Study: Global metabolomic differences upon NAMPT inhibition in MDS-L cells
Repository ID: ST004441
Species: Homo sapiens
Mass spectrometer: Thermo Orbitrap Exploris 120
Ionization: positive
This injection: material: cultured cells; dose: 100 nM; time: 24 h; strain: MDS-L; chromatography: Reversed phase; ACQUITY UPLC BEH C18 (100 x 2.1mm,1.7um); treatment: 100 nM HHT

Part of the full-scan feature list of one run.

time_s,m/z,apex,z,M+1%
105,299.695,1.1e5,-,-
105,314.092,8.3e4,-,-
105,299.946,6.3e4,-,-
105,620.199,6.0e4,-,-
105,288.688,5.5e4,-,-
105,95.044,3.8e4,-,-
105,441.189,3.4e4,-,-
106,292.443,2.6e5,-,-
106,256.175,2.5e5,-,-
106,290.791,2.2e5,-,-
106,362.987,2.0e5,-,-
106,389.254,1.5e5,-,-
106,347.226,1.4e5,-,-
106,347.427,1.4e5,-,-
106,363.237,1.4e5,-,-
106,441.788,1.3e5,-,-
106,146.118,1.3e5,-,-
106,336.887,1.1e5,-,-
106,176.074,1.1e5,-,-
106,112.520,1.0e5,-,-
106,303.199,9.2e4,-,-
106,284.207,8.3e4,-,-
106,336.720,7.8e4,3,60
106,158.081,5.8e4,-,-
106,123.040,3.3e4,-,-
106,160.097,3.6e4,-,-
106,158.986,1.0e5,-,-
106,319.399,9.9e4,-,-
106,275.110,9.1e4,-,-
106,157.989,8.9e4,-,-
106,83.060,7.2e4,-,-
106,133.975,6.3e4,-,-
106,185.081,5.0e4,-,-
106,130.086,3.9e4,-,-
106,300.202,4.6e5,2,24
106,157.084,2.4e5,-,-
106,313.397,1.6e5,-,-
106,313.598,1.6e5,-,-
106,328.203,1.6e5,-,-
106,328.454,1.5e5,-,-
106,80.050,1.1e5,-,-
106,114.074,8.8e4,-,-
106,112.967,6.6e4,-,-
106,141.983,4.6e4,-,-
107,320.700,3.4e5,-,-
107,320.951,2.6e5,-,-
107,342.875,1.6e5,-,-
107,117.960,1.4e5,-,-
107,99.081,1.3e5,-,-
107,139.988,9.6e4,-,-
107,227.175,4.0e5,-,-
107,349.183,2.7e5,-,-
107,332.872,2.6e5,-,-
107,249.157,2.5e5,-,-
107,327.201,2.2e5,-,-
107,251.049,1.4e5,-,-
107,115.076,9.7e4,-,-
107,857.270,3.3e5,2,53
107,246.170,3.1e5,-,-
107,714.978,2.4e5,-,-
107,227.089,1.7e5,-,-
107,225.110,1.3e5,-,-
107,426.218,1.2e5,-,-
107,135.102,7.2e4,-,-
107,779.611,5.0e5,-,-
107,714.643,4.6e5,-,-
107,714.727,4.5e5,-,-
107,714.560,4.3e5,3,73
107,779.703,4.1e5,-,-
107,857.472,3.9e5,-,-
107,857.370,3.7e5,-,-
107,779.429,3.4e5,-,-
107,779.336,2.9e5,-,-
107,857.571,2.8e5,-,-
107,659.748,2.7e5,-,-
107,779.793,2.4e5,-,-
107,714.477,2.4e5,3,192
107,393.210,2.3e5,-,-
107,952.410,2.1e5,3,94
107,952.522,2.0e5,-,-
107,659.672,1.8e5,-,-
107,952.298,1.3e5,3,156
107,372.220,8.2e4,-,-
107,183.099,7.4e4,-,-
108,933.003,2.6e5,-,-
108,933.060,2.0e5,-,-
108,857.173,1.7e5,-,-
108,138.055,8.1e4,-,-
108,476.307,3.7e5,-,-
108,933.118,2.3e5,-,-
108,357.214,2.3e5,-,-
108,932.824,1.6e5,-,-
109,721.335,5.0e5,-,-
109,546.270,4.5e5,-,-
109,757.353,4.1e5,-,-
109,797.003,4.0e5,-,-
109,688.503,4.0e5,-,-
109,362.242,3.3e5,-,-
109,340.260,2.8e5,-,-
109,797.375,1.9e5,-,-
109,757.302,4.0e5,-,-
109,215.125,4.9e5,-,-
109,114.091,2.9e5,-,-
109,830.382,2.7e5,-,-
109,453.344,2.7e5,-,-
109,797.320,2.6e5,-,-
109,90.008,2.1e5,-,-
110,110.522,3.7e5,-,-
110,475.326,3.4e5,-,-
110,170.118,2.9e5,-,-
110,112.520,1.6e5,-,-
110,385.220,2.8e5,-,-
110,218.211,3.8e5,-,-
110,118.086,2.7e5,-,-
110,174.185,2.3e5,-,-
111,329.160,4.5e5,-,-
111,112.519,2.7e5,-,-
111,170.096,1.8e5,-,-
111,140.068,1.2e5,-,-
111,94.045,3.3e5,-,-
111,111.039,1.6e5,-,-
111,194.081,1.6e5,-,-
111,267.120,1.4e5,-,-
111,167.013,1.3e5,-,-
111,253.141,1.3e5,-,-
111,295.115,1.0e5,-,-
111,143.034,9.0e4,-,-
111,240.181,4.8e5,-,-
111,89.008,2.7e5,-,-
111,169.086,1.7e5,-,-
111,930.365,1.3e5,-,-
111,223.154,1.2e5,-,-
111,176.972,1.0e5,-,-
111,76.039,9.0e4,-,-
111,154.967,8.0e4,-,-
111,245.136,3.9e5,-,-
111,159.969,2.3e5,-,-
111,321.131,2.0e5,-,-
111,283.115,1.3e5,-,-
112,98.014,5.1e5,-,-
112,343.212,3.4e5,-,-
112,90.008,2.0e5,-,-
112,84.081,1.5e5,-,-
112,284.207,1.1e5,-,-
112,355.064,3.0e5,-,-
112,209.115,1.8e5,-,-
112,194.115,1.5e5,-,-
112,325.126,1.5e5,-,-
112,441.246,1.2e5,-,-
112,757.307,1.0e5,-,-
112,330.163,1.0e5,-,-
112,111.969,9.7e4,-,-
112,101.011,9.1e4,-,-
112,213.112,7.3e4,-,-
112,253.105,6.4e4,-,-
112,99.014,4.4e5,-,-
112,112.519,3.5e5,-,-
112,375.099,2.0e5,-,-
112,108.518,2.0e5,-,-
112,271.115,1.4e5,-,-
112,311.146,1.2e5,-,-
112,88.076,1.1e5,-,-
112,143.959,8.7e4,-,-
112,155.107,7.7e4,-,-
112,122.547,7.6e4,-,-
113,265.105,1.4e5,-,-
113,186.222,1.4e5,-,-
113,181.988,8.9e4,-,-
113,128.904,7.6e4,-,-
113,297.131,6.8e4,-,-
113,243.123,6.3e4,-,-
113,251.185,2.9e5,-,-
113,68.994,1.4e5,-,-
113,131.974,3.5e5,-,-
113,496.340,1.5e5,-,-
113,112.967,1.5e5,-,-
113,284.058,1.2e5,-,-
113,153.993,9.4e4,-,-
113,303.058,8.8e4,-,-
113,271.152,8.4e4,-,-
113,109.515,8.1e4,-,-
113,137.133,4.9e5,-,-
113,90.008,2.1e5,-,-
113,360.751,1.2e5,-,-
113,174.953,1.0e5,-,-
113,195.102,4.7e4,-,-
114,126.972,1.3e5,-,-
114,176.952,6.7e4,-,-
114,343.174,6.6e4,-,-
114,113.519,6.4e4,-,-
114,194.118,6.2e4,-,-
114,337.126,5.9e4,-,-
114,117.960,3.2e5,-,-
114,198.149,2.2e5,-,-
114,100.014,2.2e5,-,-
114,238.141,1.7e5,-,-
114,120.026,1.6e5,-,-
114,253.177,1.5e5,-,-
114,91.006,1.5e5,-,-
114,97.065,1.3e5,-,-
